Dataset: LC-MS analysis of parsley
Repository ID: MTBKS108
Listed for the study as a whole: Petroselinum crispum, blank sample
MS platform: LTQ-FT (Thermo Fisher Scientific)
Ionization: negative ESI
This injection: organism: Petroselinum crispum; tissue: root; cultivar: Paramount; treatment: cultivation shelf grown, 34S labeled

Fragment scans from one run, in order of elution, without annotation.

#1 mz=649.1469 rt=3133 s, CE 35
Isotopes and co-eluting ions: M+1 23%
Major (over 20%):
313.1165
Minor (up to 20%):
297.1190, 298.0735, 355.0847, 419.1836, 473.3926, 517.1955, 589.1675, 605.1888, 606.7165, 607.3755

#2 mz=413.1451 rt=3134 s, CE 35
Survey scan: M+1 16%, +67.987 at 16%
Major (over 20%):
209.0749
Minor (up to 20%):
179.0418, 194.0811, 353.2038, 371.0827

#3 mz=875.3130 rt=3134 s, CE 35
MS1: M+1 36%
Major (over 20%):
308.1077, 566.2405, 567.2178, 602.2145, 746.2740, 857.3629
Minor (up to 20%):
254.1642, 272.0923, 309.2635, 548.2722, 747.3530, 858.4594

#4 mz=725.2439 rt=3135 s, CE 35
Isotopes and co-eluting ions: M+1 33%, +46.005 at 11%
Major (over 20%):
367.1718
Minor (up to 20%):
204.9126, 223.0888, 327.2643, 339.2302, 545.3629

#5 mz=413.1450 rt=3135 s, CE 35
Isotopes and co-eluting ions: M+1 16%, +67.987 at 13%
Major (over 20%):
209.0588
Minor (up to 20%):
179.0159, 194.0132, 353.2594, 371.1944

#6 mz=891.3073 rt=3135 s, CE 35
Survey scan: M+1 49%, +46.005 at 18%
Major (over 20%):
306.0717, 308.0681, 582.3264, 873.4037
Minor (up to 20%):
272.1561, 545.3143, 581.5983, 600.2410, 618.0974, 695.4307, 744.3702, 762.2535, 829.4103, 872.3950

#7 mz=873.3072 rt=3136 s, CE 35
Major (over 20%):
272.0941, 306.0995, 308.1682, 564.3102, 566.3929, 600.1983, 744.4399, 829.4039, 855.2840
Minor (up to 20%):
254.1521, 290.1653, 520.2616, 565.6333, 743.7870, 786.2775, 811.4241, 828.2933, 854.3618

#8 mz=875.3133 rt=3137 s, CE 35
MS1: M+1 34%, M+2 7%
Major (over 20%):
308.2071, 566.2723, 746.3062
Minor (up to 20%):
254.1833, 272.1129, 309.1615, 548.2731, 567.2546, 602.1860, 603.2164, 747.3713, 857.2628, 858.3608

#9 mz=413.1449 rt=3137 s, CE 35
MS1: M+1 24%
Major (over 20%):
209.0424
Minor (up to 20%):
179.0063, 193.9938, 353.2353, 371.2099

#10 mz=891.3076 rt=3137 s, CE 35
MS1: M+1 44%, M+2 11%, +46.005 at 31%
Major (over 20%):
306.1110, 308.0962, 582.2419, 873.2914
Minor (up to 20%):
272.0818, 291.1987, 337.1873, 497.1927, 564.3429, 581.6415, 600.2877, 617.8176, 695.3080, 743.3044, 744.2905, 762.1754, 829.5662, 846.6190, 847.4872, 855.2867, 861.3069, 872.2892

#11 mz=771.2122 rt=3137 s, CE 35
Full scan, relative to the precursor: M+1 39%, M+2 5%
Major (over 20%):
417.2025, 635.3070, 741.3066, 753.2797
Minor (up to 20%):
339.1470, 399.2291

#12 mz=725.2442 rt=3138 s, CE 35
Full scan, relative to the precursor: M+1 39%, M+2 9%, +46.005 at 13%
Major (over 20%):
367.1456
Minor (up to 20%):
205.0375, 223.0886, 327.2137, 339.2292, 368.2167

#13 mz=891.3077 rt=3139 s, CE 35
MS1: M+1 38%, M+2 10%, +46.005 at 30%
Major (over 20%):
306.0633, 308.1049, 582.2426, 873.2737
Minor (up to 20%):
272.1777, 291.2711, 502.2444, 564.1371, 581.5416, 584.2178, 600.2502, 618.4023, 693.3643, 695.3392, 729.4568, 744.2872, 762.2952, 847.4498, 861.3898, 872.0839

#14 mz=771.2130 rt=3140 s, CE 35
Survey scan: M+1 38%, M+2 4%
Major (over 20%):
417.1854, 635.3740, 741.3339, 753.2580
Minor (up to 20%):
339.2877, 399.1787

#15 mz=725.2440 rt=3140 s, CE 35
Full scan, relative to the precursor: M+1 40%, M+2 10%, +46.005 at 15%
Major (over 20%):
367.1458
Minor (up to 20%):
205.0306, 223.0909, 327.2715, 339.2133, 368.1825

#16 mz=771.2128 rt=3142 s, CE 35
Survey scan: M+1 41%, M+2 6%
Major (over 20%):
417.2630, 635.3415, 741.2520, 753.2815
Minor (up to 20%):
339.1750, 399.1533

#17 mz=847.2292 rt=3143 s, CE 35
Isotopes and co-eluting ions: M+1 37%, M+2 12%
Major (over 20%):
803.3029

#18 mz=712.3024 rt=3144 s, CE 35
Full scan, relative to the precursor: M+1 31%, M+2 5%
Major (over 20%):
566.2419, 667.3326
Minor (up to 20%):
548.3081, 668.3224, 694.4054, 695.4721

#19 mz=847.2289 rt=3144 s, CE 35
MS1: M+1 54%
Major (over 20%):
803.3367

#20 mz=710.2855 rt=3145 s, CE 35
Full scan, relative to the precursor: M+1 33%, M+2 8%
Major (over 20%):
666.4061
Minor (up to 20%):
308.0844, 564.3129, 692.3183

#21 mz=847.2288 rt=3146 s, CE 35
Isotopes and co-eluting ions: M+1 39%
Major (over 20%):
803.3609
Minor (up to 20%):
802.2291

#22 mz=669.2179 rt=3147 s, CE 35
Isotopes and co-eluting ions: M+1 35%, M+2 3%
Major (over 20%):
311.1395
Minor (up to 20%):
309.2353, 313.3295, 324.1505, 325.1520, 327.2833, 339.2514, 417.1583, 639.3306, 651.3900

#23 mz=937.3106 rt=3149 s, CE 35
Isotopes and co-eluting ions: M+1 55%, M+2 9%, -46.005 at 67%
Major (over 20%):
308.0784, 310.9816, 484.9379, 531.3151, 575.0787, 578.0142, 596.2267, 609.2839, 621.5943, 628.2953, 643.4901, 679.2375, 725.4449, 741.2139, 743.4308, 761.3754, 774.6276, 891.2595, 893.5117, 904.8879, 910.2248, 914.9326, 918.7790, 919.5241
Minor (up to 20%):
457.1855, 683.2730, 847.0054, 849.0867

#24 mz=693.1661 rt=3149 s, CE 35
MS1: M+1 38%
Major (over 20%):
337.2148, 607.2082, 649.0733
Minor (up to 20%):
326.3459, 327.2491, 342.9643, 387.2765, 404.1276, 429.4451, 492.9029, 514.0931, 518.5055, 519.5466, 541.4590, 555.6557, 563.3774, 566.2830, 599.0833, 621.5302, 633.0092, 650.6358, 651.3259, 659.2200, 665.5670, 672.9271, 673.9663, 676.2516, 677.3803

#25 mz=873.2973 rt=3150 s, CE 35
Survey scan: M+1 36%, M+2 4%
Major (over 20%):
600.2194, 601.2563, 744.3348, 855.3071, 856.3102
Minor (up to 20%):
254.2238, 272.1193, 306.1318, 308.2183, 327.0973, 422.2552, 456.2554, 564.4424, 566.3768, 567.3690, 582.2341, 726.3146, 729.3630, 730.4078, 745.3909, 811.2598, 812.4206, 829.2754, 837.2693

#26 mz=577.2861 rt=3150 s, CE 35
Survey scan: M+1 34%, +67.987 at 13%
Major (over 20%):
283.0438, 531.4547
Minor (up to 20%):
268.0681, 325.3467, 429.4208, 431.3336, 461.4426, 491.3403, 533.4000, 545.4337, 557.5562, 559.0313, 560.1310, 560.7661, 562.1115

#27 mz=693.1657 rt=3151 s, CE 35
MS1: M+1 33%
Major (over 20%):
337.2278, 649.0062, 676.3762, 677.3648
Minor (up to 20%):
269.0927, 272.1245, 309.2687, 327.3606, 339.0997, 491.3236, 497.0297, 515.3750, 518.3796, 519.3303, 533.4482, 550.3073, 566.3136, 605.5280, 606.8106, 632.6587, 635.1986, 650.2733, 651.4825, 663.0099, 665.3794, 675.1259, 681.5818, 685.4808

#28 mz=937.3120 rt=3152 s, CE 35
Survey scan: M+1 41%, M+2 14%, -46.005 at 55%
Major (over 20%):
272.3339, 484.2521, 485.4058, 528.9807, 627.9769, 774.4937, 808.2925, 875.4110, 893.5605, 906.4666, 919.0753
Minor (up to 20%):
308.1988, 463.3428, 493.0717, 509.5869, 530.9480, 560.3622, 579.1824, 593.4984, 609.3040, 625.1644, 762.9594, 813.2718, 816.6399, 889.5048, 919.8300, 922.1229, 922.9395

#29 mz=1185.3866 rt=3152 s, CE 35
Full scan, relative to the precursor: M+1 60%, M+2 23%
Major (over 20%):
395.2700, 437.2422, 497.2053, 725.2797, 827.3212, 843.2996, 855.3447, 873.2771
Minor (up to 20%):
339.1988, 353.1697, 367.2450, 383.2312, 485.2496, 515.4006, 665.3224, 683.3754, 737.1875, 749.3481, 767.2528, 841.2794, 993.5328, 1005.2368, 1023.2681, 1155.4031, 1166.8674, 1167.5507

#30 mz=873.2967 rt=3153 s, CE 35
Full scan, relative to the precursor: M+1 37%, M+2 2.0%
Major (over 20%):
600.2679, 601.3607, 744.3140, 745.4229, 855.3218, 856.3484
Minor (up to 20%):
272.1320, 306.0750, 308.1705, 422.4050, 456.2828, 520.4413, 564.2565, 565.3605, 566.2921, 567.2019, 582.2941, 726.2501, 729.2490, 730.3234, 811.3890, 812.3307, 829.3218, 830.4613, 837.2306

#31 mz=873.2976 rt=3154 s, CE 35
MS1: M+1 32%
Major (over 20%):
600.2305, 744.3613, 855.3172
Minor (up to 20%):
254.1534, 272.1177, 306.1891, 308.1885, 422.3751, 448.3379, 456.1727, 463.2758, 520.1937, 564.3083, 565.6903, 566.4236, 582.3198, 598.2469, 726.1053, 729.3022, 742.4545, 743.7269, 811.2607, 828.2234, 829.4136, 837.2786, 854.4177

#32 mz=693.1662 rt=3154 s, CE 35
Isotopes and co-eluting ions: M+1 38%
Major (over 20%):
337.2313
Minor (up to 20%):
309.1128, 324.0306, 327.2089, 339.2395, 635.3234, 647.4105, 649.1807

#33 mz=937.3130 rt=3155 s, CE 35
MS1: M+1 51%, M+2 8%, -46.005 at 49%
Major (over 20%):
493.3365, 533.6449, 639.2135, 663.4477, 664.2962, 741.2256, 757.7770, 775.5178, 851.2105, 859.3012, 865.0113, 877.1335, 893.4468, 901.3165, 905.0704, 917.2382, 918.8298, 919.4723
Minor (up to 20%):
368.3694, 568.8924, 721.4755, 761.2648, 785.1752, 805.0315, 818.7267, 861.5608, 873.3090, 914.8248

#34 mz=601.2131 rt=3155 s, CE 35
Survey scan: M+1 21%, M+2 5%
Major (over 20%):
519.2128
Minor (up to 20%):
329.2632, 343.1887, 439.2386, 457.1811, 501.2210

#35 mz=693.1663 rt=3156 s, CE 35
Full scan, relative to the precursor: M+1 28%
Major (over 20%):
308.3041, 375.1831, 417.2481, 423.0963, 441.0884, 455.2552, 495.5347, 497.3098, 498.2330, 499.2856, 515.2311, 516.0786, 530.9404, 563.3768, 612.2059, 647.0724, 648.4333, 649.4014, 657.4434, 660.7650, 673.1232, 674.4760, 675.4995, 684.1200
Minor (up to 20%):
517.1552, 547.3276, 659.3148, 670.3494

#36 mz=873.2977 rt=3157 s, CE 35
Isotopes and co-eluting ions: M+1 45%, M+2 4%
Major (over 20%):
308.0768, 566.2943, 600.2001, 744.2391, 829.3766, 855.3781
Minor (up to 20%):
254.1134, 272.1833, 306.1516, 327.2246, 420.2453, 422.2222, 456.2508, 520.4216, 564.4202, 582.1843, 598.4981, 726.3517, 729.1458, 811.3594, 828.3598, 837.2592, 854.1973

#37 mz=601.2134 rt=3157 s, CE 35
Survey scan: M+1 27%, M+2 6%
Major (over 20%):
519.2530
Minor (up to 20%):
329.2504, 343.2078, 457.2732

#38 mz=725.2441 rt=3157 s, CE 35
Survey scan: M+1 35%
Major (over 20%):
367.1621
Minor (up to 20%):
205.0474, 223.1391, 309.1831, 327.1669, 339.2109, 368.2290

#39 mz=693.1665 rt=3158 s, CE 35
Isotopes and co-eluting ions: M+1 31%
Major (over 20%):
291.3555, 308.0025, 487.1489, 498.3428, 513.3434, 516.4143, 517.3845, 547.2127, 563.2155, 564.3196, 639.5324, 649.2554, 657.3055, 675.4730
Minor (up to 20%):
337.1165, 383.4214, 399.0002, 402.4136, 427.4227, 429.2692, 482.2809, 539.4842, 543.2142, 555.3837, 647.1731, 648.1851, 661.3768, 674.5865

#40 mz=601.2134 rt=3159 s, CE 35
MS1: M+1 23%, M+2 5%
Major (over 20%):
519.3391
Minor (up to 20%):
329.2255, 343.1975, 457.2344

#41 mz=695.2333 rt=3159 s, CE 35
Major (over 20%):
337.1933
Minor (up to 20%):
327.2703, 339.1469

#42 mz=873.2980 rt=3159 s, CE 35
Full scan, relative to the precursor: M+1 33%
Major (over 20%):
308.1453, 566.2533, 600.2880, 744.4529, 855.3100
Minor (up to 20%):
254.0445, 272.1012, 306.0187, 327.2208, 448.2148, 520.4665, 538.4086, 563.2015, 564.3409, 582.1171, 598.5687, 711.4810, 726.4329, 729.2849, 742.7264, 743.8360, 810.4882, 811.4933, 828.4511, 829.3919, 854.1088

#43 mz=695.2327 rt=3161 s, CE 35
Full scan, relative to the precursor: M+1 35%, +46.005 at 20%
Major (over 20%):
337.1948
Minor (up to 20%):
309.2184, 327.2616, 339.2445

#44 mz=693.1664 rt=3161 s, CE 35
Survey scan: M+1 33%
Major (over 20%):
269.2040, 340.8410, 402.2813, 487.1008, 494.4128, 495.1825, 498.3895, 513.4350, 516.2256, 523.3499, 524.6074, 531.1828, 539.2734, 555.1397, 563.1586, 564.2549, 599.2886, 642.6540, 647.1133, 648.6072, 649.5859, 657.3918, 661.0764, 663.2131, 664.9810, 670.9482, 674.4041, 675.4148

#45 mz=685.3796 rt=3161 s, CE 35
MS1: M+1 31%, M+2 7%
Major (over 20%):
522.6575, 523.4434
Minor (up to 20%):
477.4520

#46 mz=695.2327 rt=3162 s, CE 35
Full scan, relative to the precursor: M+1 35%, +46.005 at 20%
Major (over 20%):
337.1312, 338.1006
Minor (up to 20%):
327.2251, 339.0850, 340.1366

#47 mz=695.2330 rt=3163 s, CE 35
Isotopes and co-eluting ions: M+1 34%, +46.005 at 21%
Major (over 20%):
337.1184
Minor (up to 20%):
309.1655, 327.2519, 339.1382

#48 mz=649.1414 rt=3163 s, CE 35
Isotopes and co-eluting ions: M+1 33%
Major (over 20%):
473.3499
Minor (up to 20%):
313.2057, 417.2592, 455.2460, 587.2706, 589.2987, 605.2969, 607.1473, 631.4238

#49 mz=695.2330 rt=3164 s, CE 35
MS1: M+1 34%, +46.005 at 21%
Major (over 20%):
337.1491
Minor (up to 20%):
327.1781, 338.1314, 339.1384

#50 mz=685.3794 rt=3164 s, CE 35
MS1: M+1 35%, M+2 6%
Major (over 20%):
523.4305
Minor (up to 20%):
477.3876, 522.5684, 667.4113

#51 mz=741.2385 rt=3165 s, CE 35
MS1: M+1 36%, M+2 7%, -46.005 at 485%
Major (over 20%):
369.3973, 387.1080, 405.1851, 545.1569, 679.2446, 696.5199, 697.2510, 709.5386, 711.5822, 723.1387
Minor (up to 20%):
251.1980, 327.3096, 385.2839, 404.3158, 417.0422, 430.3692, 484.2766, 485.0899, 555.4396, 564.1746, 565.4634, 569.3871, 589.0496, 655.2517, 703.0775, 705.4925, 710.8852, 725.5707
